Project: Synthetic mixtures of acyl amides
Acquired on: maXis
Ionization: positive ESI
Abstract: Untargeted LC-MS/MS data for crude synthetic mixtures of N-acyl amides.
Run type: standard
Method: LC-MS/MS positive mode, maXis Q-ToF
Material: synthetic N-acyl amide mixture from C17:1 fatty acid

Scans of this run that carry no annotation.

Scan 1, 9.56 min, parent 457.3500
123.042 / 5
123.082 / 2
137.057 / 3
146.059 / 7
159.093 / 5
188.071 / 18
193.083 / 3
197.078 / 6
205.096 / 3
209.077 / 3
235.099 / 2
253.144 / 2
255.120 / 3
267.120 / 2
269.140 / 3
311.142 / 3
455.215 / 3
455.331 / 3
457.350 / 100

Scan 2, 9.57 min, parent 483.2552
121.061 / 48
123.041 / 100
137.056 / 66
177.089 / 65
181.084 / 66
193.083 / 52
197.077 / 70
209.075 / 53
221.117 / 74
223.095 / 99
237.112 / 93
239.087 / 42
239.123 / 39
249.111 / 68
251.089 / 39
281.138 / 41
293.173 / 81
295.150 / 41
296.129 / 36
297.130 / 50
309.131 / 36
353.184 / 37
481.194 / 43
481.240 / 76
481.281 / 92
481.351 / 59
483.258 / 47

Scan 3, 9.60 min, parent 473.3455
93.070 / 5
101.060 / 3
123.041 / 5
137.059 / 4
139.072 / 5
179.104 / 4
181.085 / 4
195.104 / 3
209.078 / 5
249.108 / 4
275.115 / 5
417.227 / 3
417.302 / 3
471.331 / 6
473.345 / 100

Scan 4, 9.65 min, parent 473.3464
97.067 / 3
123.043 / 3
137.055 / 4
179.073 / 3
181.049 / 2
181.085 / 6
197.084 / 8
209.076 / 7
237.107 / 3
249.068 / 2
251.128 / 2
255.118 / 2
267.124 / 3
281.135 / 3
305.130 / 10
361.195 / 19
362.196 / 3
417.254 / 5
417.373 / 8
470.351 / 4
471.243 / 4
471.328 / 4
471.364 / 4
473.345 / 100

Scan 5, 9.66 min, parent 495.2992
107.084 / 2
123.042 / 12
125.023 / 3
137.055 / 4
163.072 / 2
169.048 / 3
179.069 / 5
181.082 / 4
195.100 / 4
209.078 / 3
211.094 / 3
221.114 / 5
235.134 / 3
237.110 / 6
251.091 / 4
251.127 / 3
253.108 / 2
265.103 / 5
267.120 / 4
283.116 / 4
289.148 / 3
293.140 / 3
295.146 / 4
307.150 / 3
309.134 / 3
365.160 / 3
493.263 / 6
495.301 / 100

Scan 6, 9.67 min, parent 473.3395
123.042 / 6
124.049 / 2
137.059 / 4
144.985 / 2
181.082 / 3
193.083 / 3
195.098 / 4
197.081 / 5
209.078 / 3
211.105 / 2
219.099 / 2
249.066 / 8
305.130 / 14
361.193 / 25
362.201 / 5
417.259 / 3
470.355 / 3
471.284 / 3
471.321 / 3
473.346 / 100

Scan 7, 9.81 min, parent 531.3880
121.063 / 1
123.042 / 4
137.056 / 3
177.091 / 1
179.067 / 1
179.107 / 1
181.082 / 1
191.068 / 1
193.083 / 2
195.099 / 1
197.077 / 3
209.077 / 3
211.096 / 1
221.113 / 1
223.094 / 2
239.089 / 1
239.127 / 1
255.122 / 1
267.123 / 1
285.128 / 1
297.130 / 1
329.159 / 1
331.196 / 1
473.358 / 1
529.261 / 1
529.368 / 2
529.425 / 5
531.386 / 100

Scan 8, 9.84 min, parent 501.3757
123.042 / 5
123.082 / 3
163.072 / 2
177.091 / 2
181.083 / 6
191.066 / 2
193.086 / 2
195.097 / 3
197.078 / 3
209.077 / 2
234.156 / 2
237.113 / 4
239.090 / 2
239.126 / 2
251.126 / 2
255.122 / 5
438.392 / 2
445.334 / 2
445.360 / 2
499.252 / 2
501.377 / 100

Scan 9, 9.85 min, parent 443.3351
121.062 / 1
123.043 / 5
123.082 / 2
124.045 / 1
141.056 / 1
144.080 / 2
179.064 / 2
181.081 / 3
197.079 / 2
209.076 / 4
210.081 / 2
223.094 / 1
225.072 / 2
237.108 / 4
255.118 / 1
311.148 / 1
441.216 / 2
441.285 / 1
441.316 / 2
443.334 / 100

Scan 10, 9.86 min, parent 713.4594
122.026 / 68
137.057 / 10
153.999 / 21
177.998 / 33
181.084 / 11
195.027 / 10
195.099 / 8
217.195 / 15
223.024 / 10
235.206 / 12
237.108 / 7
241.031 / 93
243.027 / 8
306.242 / 31
310.220 / 9
311.152 / 7
340.235 / 10
351.176 / 6
356.225 / 47
357.227 / 12
358.241 / 75
359.242 / 12
431.242 / 9
432.239 / 7
477.245 / 100
478.249 / 29
479.244 / 9
667.451 / 6

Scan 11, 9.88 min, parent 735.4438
109.101 / 3
123.042 / 3
181.081 / 4
195.093 / 3
197.079 / 5
209.078 / 3
223.094 / 4
237.100 / 2
271.117 / 3
295.158 / 3
311.149 / 4
334.222 / 2
346.235 / 12
367.175 / 2
379.171 / 2
379.207 / 2
380.224 / 3
385.196 / 2
412.197 / 12
413.198 / 3
453.219 / 3
455.218 / 3
499.229 / 17
500.233 / 4
501.225 / 3
733.413 / 2
733.512 / 5
735.441 / 100

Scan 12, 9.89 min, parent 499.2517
121.062 / 21
123.041 / 100
130.049 / 49
137.060 / 29
148.063 / 24
164.077 / 23
177.091 / 31
179.105 / 19
181.081 / 53
193.085 / 30
195.100 / 35
197.078 / 31
209.076 / 25
223.092 / 35
235.127 / 38
237.112 / 81
238.119 / 21
251.126 / 41
253.140 / 27
255.120 / 44
265.106 / 26
267.121 / 19
293.137 / 38
307.148 / 27
311.147 / 19
409.222 / 31
497.270 / 50
499.249 / 31

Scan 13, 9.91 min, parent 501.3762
90.976 / 2
97.063 / 2
123.040 / 5
125.022 / 2
148.062 / 1
163.076 / 2
179.068 / 3
181.083 / 7
184.069 / 2
197.077 / 4
209.078 / 3
223.094 / 2
237.110 / 4
253.143 / 2
255.121 / 2
267.118 / 2
279.157 / 2
319.138 / 2
369.186 / 2
499.316 / 2
501.377 / 100

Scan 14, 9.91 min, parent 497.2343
121.059 / 24
123.042 / 100
123.079 / 32
137.057 / 53
163.073 / 24
165.050 / 29
179.067 / 35
179.107 / 24
181.084 / 90
193.086 / 28
195.102 / 29
197.080 / 55
211.092 / 35
223.094 / 24
235.131 / 51
237.108 / 90
251.127 / 36
253.107 / 30
269.136 / 31
283.117 / 35
295.153 / 47
311.147 / 30
351.179 / 38
494.569 / 92
495.224 / 26
495.259 / 48
495.564 / 34
497.232 / 26

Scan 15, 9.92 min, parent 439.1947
95.087 / 34
123.042 / 100
137.058 / 31
138.062 / 31
165.050 / 27
177.090 / 52
179.070 / 66
180.071 / 38
181.085 / 31
193.083 / 50
195.102 / 40
197.079 / 47
209.080 / 74
219.097 / 37
221.077 / 32
223.093 / 32
237.111 / 77
255.123 / 35
267.120 / 38
279.119 / 36
281.134 / 34
295.153 / 45
309.164 / 29
311.147 / 39
323.145 / 27
325.159 / 36
437.166 / 29
437.242 / 89

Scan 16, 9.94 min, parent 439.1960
97.100 / 29
121.062 / 98
123.040 / 87
137.055 / 34
153.051 / 42
178.092 / 42
179.071 / 77
179.105 / 64
181.086 / 41
192.072 / 29
193.082 / 100
195.099 / 31
197.079 / 39
203.109 / 29
207.097 / 49
209.080 / 86
223.095 / 42
235.129 / 30
237.111 / 77
251.121 / 48
267.119 / 50
293.143 / 39
309.160 / 34
311.149 / 36
379.207 / 40
381.155 / 33
437.219 / 69
437.248 / 86

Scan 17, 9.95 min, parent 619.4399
123.042 / 3
153.052 / 2
181.083 / 2
183.064 / 2
191.066 / 2
209.078 / 3
223.095 / 2
237.111 / 2
249.106 / 2
251.126 / 2
283.117 / 2
307.148 / 3
311.149 / 2
321.132 / 2
329.961 / 2
333.184 / 2
351.142 / 2
351.954 / 2
393.971 / 2
415.967 / 3
455.993 / 3
475.991 / 6
477.994 / 5
540.006 / 13
558.010 / 3
617.425 / 3
617.476 / 7
619.440 / 100

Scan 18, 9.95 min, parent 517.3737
121.063 / 3
123.041 / 7
137.055 / 2
179.069 / 3
181.084 / 5
193.081 / 2
195.101 / 3
197.079 / 4
211.095 / 3
223.091 / 2
237.113 / 2
251.096 / 2
255.121 / 2
261.148 / 2
294.144 / 3
295.152 / 4
305.139 / 2
369.189 / 3
431.280 / 2
515.362 / 7
515.447 / 10
517.372 / 100

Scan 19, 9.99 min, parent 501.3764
123.040 / 12
123.079 / 2
135.117 / 2
137.056 / 4
179.068 / 3
179.104 / 2
181.085 / 4
193.084 / 2
195.098 / 3
197.085 / 2
209.078 / 2
235.133 / 2
237.107 / 3
295.154 / 3
305.160 / 2
309.166 / 2
319.130 / 2
499.252 / 2
499.352 / 2
501.376 / 100

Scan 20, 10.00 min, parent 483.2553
109.101 / 21
121.061 / 59
123.040 / 100
137.058 / 37
139.073 / 35
164.079 / 20
177.089 / 24
179.069 / 27
181.083 / 50
191.066 / 21
193.087 / 46
195.100 / 48
196.100 / 25
209.079 / 56
221.076 / 19
223.093 / 23
237.112 / 82
239.092 / 35
249.108 / 33
250.113 / 21
253.148 / 22
265.104 / 29
277.142 / 41
293.135 / 39
295.152 / 24
309.137 / 26
351.181 / 22
481.254 / 55

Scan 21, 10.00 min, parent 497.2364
123.041 / 100
137.058 / 53
139.077 / 34
155.066 / 32
163.073 / 39
165.052 / 53
169.047 / 33
177.087 / 33
179.064 / 49
179.104 / 36
181.085 / 64
193.083 / 54
195.099 / 55
197.078 / 37
205.083 / 36
235.128 / 52
237.110 / 68
239.087 / 44
253.139 / 68
255.122 / 51
295.152 / 36
307.149 / 46
309.168 / 58
323.146 / 34
367.170 / 35
494.564 / 77
495.251 / 33
495.565 / 39

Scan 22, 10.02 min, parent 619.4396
123.040 / 3
137.056 / 3
177.091 / 2
179.067 / 2
181.079 / 2
193.089 / 2
195.098 / 3
209.077 / 2
235.091 / 2
281.132 / 2
305.175 / 2
307.149 / 2
313.163 / 2
319.153 / 2
329.153 / 2
393.970 / 3
395.967 / 2
413.979 / 2
455.994 / 2
477.990 / 6
540.009 / 12
541.007 / 2
558.023 / 4
616.464 / 3
617.366 / 2
617.435 / 5
617.514 / 3
619.440 / 100

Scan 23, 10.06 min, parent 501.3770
83.088 / 2
121.061 / 2
123.042 / 4
137.057 / 2
163.111 / 2
177.092 / 2
179.069 / 2
181.085 / 4
183.063 / 2
193.084 / 2
195.098 / 4
197.079 / 2
209.075 / 3
223.094 / 2
237.110 / 3
239.126 / 2
251.096 / 2
253.107 / 2
255.119 / 3
271.119 / 2
283.112 / 2
293.145 / 2
295.146 / 3
309.165 / 2
311.188 / 2
499.293 / 2
499.365 / 2
501.377 / 100

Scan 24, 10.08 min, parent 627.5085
123.042 / 5
163.072 / 5
181.082 / 6
192.947 / 5
193.082 / 5
195.101 / 9
197.080 / 6
209.079 / 8
221.116 / 4
223.093 / 4
237.112 / 7
251.123 / 4
253.144 / 4
255.117 / 7
267.119 / 7
283.119 / 5
295.144 / 5
311.146 / 4
313.162 / 4
323.144 / 6
329.158 / 5
341.163 / 4
357.153 / 4
391.297 / 8
571.465 / 5
625.383 / 8
625.543 / 6
627.509 / 100

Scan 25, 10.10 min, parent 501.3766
113.065 / 2
121.061 / 2
123.042 / 8
139.072 / 2
179.070 / 2
179.108 / 3
181.083 / 5
193.087 / 2
195.101 / 2
197.079 / 4
211.095 / 2
223.092 / 2
235.132 / 1
237.110 / 2
238.113 / 3
255.120 / 4
295.151 / 2
305.168 / 2
309.169 / 2
311.147 / 2
347.233 / 1
369.193 / 2
445.328 / 2
499.253 / 2
499.306 / 2
499.376 / 3
501.376 / 100

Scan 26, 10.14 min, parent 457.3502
123.041 / 5
137.058 / 4
165.052 / 3
181.082 / 3
188.072 / 5
193.083 / 2
197.076 / 4
209.081 / 4
223.094 / 2
237.107 / 2
251.128 / 2
255.120 / 3
267.121 / 4
289.112 / 2
325.166 / 2
327.142 / 3
454.351 / 3
455.241 / 3
457.350 / 100

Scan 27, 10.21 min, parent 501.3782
123.042 / 9
137.061 / 2
139.077 / 1
177.091 / 1
178.097 / 1
179.069 / 1
181.085 / 5
193.084 / 3
195.102 / 3
197.082 / 3
209.083 / 3
221.116 / 2
223.097 / 2
233.091 / 1
233.112 / 2
235.135 / 1
237.108 / 5
255.119 / 2
267.119 / 2
283.117 / 1
293.167 / 1
295.153 / 2
305.162 / 2
323.146 / 1
485.395 / 1
499.262 / 3
499.358 / 3
501.376 / 100

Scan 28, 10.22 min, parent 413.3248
95.048 / 3
121.059 / 4
123.041 / 5
125.058 / 4
137.057 / 3
139.072 / 5
144.080 / 10
145.085 / 4
181.087 / 3
191.064 / 3
207.134 / 3
209.078 / 13
223.095 / 8
253.104 / 3
323.186 / 3
411.244 / 4
413.324 / 100

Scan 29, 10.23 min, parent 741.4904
122.027 / 61
131.993 / 5
151.982 / 12
153.999 / 17
177.999 / 27
195.026 / 11
223.020 / 9
231.211 / 8
241.031 / 77
242.033 / 5
243.029 / 8
249.221 / 15
251.237 / 9
283.212 / 11
320.259 / 30
321.261 / 7
324.236 / 8
338.266 / 6
354.246 / 12
370.241 / 58
371.244 / 12
372.255 / 51
373.259 / 11
445.257 / 11
491.261 / 100
492.264 / 29
493.258 / 13
741.486 / 7

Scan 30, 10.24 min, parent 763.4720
110.022 / 1
123.042 / 1
137.059 / 2
175.983 / 2
195.100 / 1
197.079 / 1
223.095 / 1
255.123 / 1
263.012 / 1
348.233 / 2
349.239 / 1
351.184 / 1
360.249 / 6
361.258 / 2
362.258 / 1
392.225 / 1
394.239 / 3
426.212 / 12
427.212 / 3
428.207 / 2
467.244 / 1
468.226 / 2
469.232 / 1
513.242 / 16
514.245 / 5
515.240 / 2
761.546 / 1
763.473 / 100

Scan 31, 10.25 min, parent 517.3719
97.027 / 2
123.040 / 6
137.056 / 3
181.081 / 4
193.084 / 3
195.099 / 3
197.078 / 5
209.077 / 2
209.123 / 2
211.092 / 2
223.087 / 2
237.110 / 2
251.125 / 3
255.122 / 3
269.135 / 2
271.111 / 2
295.148 / 2
384.212 / 2
403.301 / 2
459.344 / 3
459.416 / 7
515.303 / 2
515.352 / 7
515.442 / 19
517.371 / 100

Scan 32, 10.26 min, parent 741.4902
122.027 / 74
151.984 / 17
153.999 / 21
177.999 / 36
195.025 / 11
223.021 / 12
231.211 / 11
241.031 / 90
242.034 / 8
243.026 / 6
249.222 / 14
251.237 / 8
283.209 / 11
320.259 / 29
321.262 / 5
324.236 / 6
338.270 / 5
354.246 / 10
370.241 / 53
371.245 / 10
372.257 / 54
373.261 / 13
445.256 / 11
473.252 / 5
491.261 / 100
492.263 / 29
493.262 / 11
741.492 / 8

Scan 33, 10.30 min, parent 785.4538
123.041 / 4
137.056 / 2
177.091 / 2
181.086 / 5
193.083 / 2
197.077 / 2
209.079 / 2
223.093 / 2
233.120 / 2
267.117 / 4
279.121 / 3
312.225 / 2
353.196 / 2
367.170 / 2
381.188 / 4
382.234 / 65
383.237 / 15
384.247 / 2
399.203 / 2
416.221 / 9
417.220 / 3
448.196 / 30
449.198 / 8
450.187 / 3
451.186 / 2
489.217 / 4
535.217 / 3
785.453 / 100

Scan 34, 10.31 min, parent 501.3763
97.065 / 2
109.062 / 2
123.041 / 3
139.074 / 2
153.055 / 1
163.075 / 1
177.087 / 1
181.081 / 4
193.082 / 1
195.101 / 2
197.080 / 3
210.082 / 1
237.108 / 4
239.126 / 2
253.107 / 2
253.138 / 2
255.121 / 2
255.161 / 2
293.138 / 1
295.124 / 1
295.150 / 3
439.234 / 2
445.325 / 2
469.214 / 2
498.417 / 2
499.253 / 2
499.350 / 2
501.377 / 100

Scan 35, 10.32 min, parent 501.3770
123.041 / 6
137.058 / 3
177.090 / 2
179.070 / 2
179.106 / 3
181.083 / 2
195.100 / 2
197.078 / 4
209.077 / 4
211.096 / 2
221.117 / 2
225.069 / 2
235.133 / 2
237.110 / 5
239.088 / 2
251.134 / 2
267.116 / 2
277.142 / 2
283.118 / 2
291.160 / 2
295.151 / 2
353.192 / 2
369.186 / 2
381.191 / 2
445.372 / 2
498.430 / 2
499.380 / 2
501.378 / 100

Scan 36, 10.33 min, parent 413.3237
95.086 / 6
120.082 / 2
123.042 / 4
125.022 / 3
137.098 / 3
138.067 / 2
144.080 / 7
179.068 / 3
181.081 / 3
193.083 / 2
209.081 / 3
223.096 / 6
237.104 / 2
251.084 / 4
267.122 / 2
411.201 / 5
413.325 / 100

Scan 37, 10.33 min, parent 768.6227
123.041 / 2
181.086 / 1
193.085 / 1
197.077 / 1
209.076 / 1
236.135 / 1
237.108 / 1
239.088 / 1
255.121 / 1
267.118 / 1
293.143 / 1
307.149 / 1
311.149 / 1
327.146 / 1
383.164 / 1
427.207 / 1
428.204 / 1
451.233 / 1
457.377 / 1
472.390 / 4
473.376 / 3
515.240 / 1
518.393 / 2
519.390 / 1
765.473 / 8
766.478 / 3
766.543 / 2
768.623 / 100

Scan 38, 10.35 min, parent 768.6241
123.042 / 2
125.021 / 1
137.057 / 1
151.075 / 1
179.068 / 1
181.084 / 2
209.079 / 2
237.109 / 2
251.128 / 1
253.143 / 1
255.118 / 1
265.105 / 1
295.153 / 1
309.137 / 1
353.161 / 1
395.166 / 1
395.215 / 1
428.217 / 1
472.388 / 6
473.377 / 2
515.239 / 1
516.258 / 1
518.399 / 2
707.507 / 1
765.473 / 11
766.486 / 5
766.532 / 2
768.624 / 100

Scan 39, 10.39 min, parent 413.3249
120.082 / 3
121.061 / 3
123.039 / 9
123.080 / 3
144.082 / 6
149.057 / 2
163.069 / 3
181.084 / 4
193.083 / 4
207.096 / 3
209.080 / 7
211.096 / 3
223.093 / 2
225.106 / 4
235.128 / 3
237.108 / 4
249.112 / 2
279.158 / 3
295.150 / 3
357.163 / 2
411.313 / 3
413.325 / 100

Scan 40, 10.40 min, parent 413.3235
121.062 / 2
123.042 / 4
138.062 / 2
144.080 / 3
179.067 / 2
207.097 / 3
209.078 / 14
237.108 / 4
255.119 / 4
265.103 / 3
341.156 / 2
411.201 / 2
411.231 / 3
411.308 / 2
413.323 / 100

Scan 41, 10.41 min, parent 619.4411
121.101 / 2
123.041 / 3
137.056 / 2
179.107 / 1
181.081 / 3
197.077 / 3
209.076 / 2
239.088 / 2
251.130 / 2
267.090 / 1
277.176 / 2
307.161 / 1
313.169 / 2
329.161 / 2
330.161 / 2
393.974 / 2
455.984 / 1
475.992 / 1
477.991 / 2
540.011 / 6
558.012 / 3
559.467 / 1
616.499 / 2
617.350 / 3
617.432 / 5
617.472 / 4
617.536 / 3
619.439 / 100

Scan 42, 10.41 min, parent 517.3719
109.104 / 2
121.062 / 2
123.042 / 7
131.071 / 1
137.058 / 2
165.052 / 2
177.089 / 2
181.084 / 5
182.085 / 2
193.081 / 2
195.099 / 2
197.080 / 4
209.077 / 2
219.137 / 2
223.094 / 2
237.108 / 2
239.126 / 2
251.124 / 2
253.139 / 3
255.116 / 1
259.132 / 2
349.195 / 1
459.276 / 1
515.357 / 8
515.445 / 17
517.371 / 100

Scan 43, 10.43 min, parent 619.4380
123.042 / 2
124.046 / 1
137.055 / 2
173.133 / 4
177.089 / 2
193.083 / 1
195.098 / 2
197.078 / 1
209.077 / 2
221.115 / 2
223.087 / 1
237.109 / 2
251.127 / 2
263.163 / 1
295.111 / 2
323.153 / 2
329.157 / 3
355.373 / 2
393.972 / 2
477.995 / 3
540.006 / 9
557.483 / 1
558.018 / 2
616.461 / 2
617.307 / 1
617.433 / 6
617.536 / 2
619.439 / 100

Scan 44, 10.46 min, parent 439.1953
121.062 / 30
123.041 / 93
163.072 / 50
164.080 / 44
165.088 / 26
177.089 / 57
179.067 / 42
181.081 / 55
193.082 / 44
195.098 / 41
205.080 / 27
207.100 / 47
209.079 / 62
211.092 / 32
223.095 / 33
235.128 / 31
237.109 / 100
251.124 / 42
253.110 / 27
265.105 / 37
267.121 / 58
293.149 / 39
295.149 / 30
309.128 / 33
309.166 / 45
311.144 / 35
437.231 / 46
439.195 / 42

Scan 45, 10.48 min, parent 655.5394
123.041 / 1
181.086 / 1
223.092 / 1
237.110 / 1
307.154 / 1
311.149 / 1
359.303 / 6
360.292 / 3
361.290 / 1
405.311 / 9
406.312 / 2
655.539 / 100

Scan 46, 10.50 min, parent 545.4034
123.042 / 3
137.060 / 2
163.071 / 2
165.053 / 1
177.088 / 1
179.100 / 1
181.083 / 3
183.056 / 1
191.067 / 1
193.085 / 2
195.099 / 1
197.078 / 3
209.078 / 3
213.072 / 1
221.118 / 2
223.094 / 2
224.097 / 1
237.114 / 1
259.130 / 1
305.140 / 2
317.207 / 1
333.282 / 1
459.419 / 1
487.424 / 2
543.291 / 2
543.435 / 3
545.403 / 100

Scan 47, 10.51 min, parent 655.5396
359.305 / 6
360.293 / 3
361.291 / 1
388.282 / 1
405.310 / 7
406.313 / 2
655.539 / 100

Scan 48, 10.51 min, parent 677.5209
123.041 / 2
124.087 / 1
137.057 / 2
166.057 / 1
181.086 / 1
193.082 / 1
209.078 / 1
221.115 / 1
223.094 / 1
237.110 / 1
239.091 / 1
251.124 / 1
255.121 / 1
263.167 / 1
289.186 / 1
296.161 / 1
305.170 / 1
327.144 / 1
351.177 / 1
379.177 / 1
383.328 / 1
659.516 / 1
674.560 / 1
675.352 / 1
675.393 / 1
675.459 / 1
675.517 / 1
677.520 / 100

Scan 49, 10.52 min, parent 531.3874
123.043 / 2
124.048 / 1
137.056 / 1
179.068 / 1
181.084 / 1
195.099 / 1
197.081 / 1
207.097 / 1
209.080 / 1
237.108 / 1
255.127 / 2
283.109 / 1
349.186 / 1
473.360 / 1
529.322 / 1
529.384 / 1
529.460 / 18
531.388 / 100

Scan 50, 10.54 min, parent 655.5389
359.303 / 7
360.291 / 4
361.293 / 1
388.283 / 1
405.309 / 8
406.313 / 2
655.539 / 100

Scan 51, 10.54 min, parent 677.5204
93.069 / 1
123.039 / 1
181.085 / 1
193.081 / 1
195.097 / 1
209.081 / 1
235.090 / 1
235.134 / 1
237.112 / 1
239.090 / 1
291.118 / 1
295.147 / 1
307.151 / 1
321.217 / 1
335.214 / 1
349.162 / 1
379.209 / 1
383.329 / 2
605.371 / 1
633.550 / 1
659.511 / 1
674.477 / 1
674.545 / 1
675.308 / 1
675.379 / 1
675.458 / 1
675.503 / 1
677.520 / 100
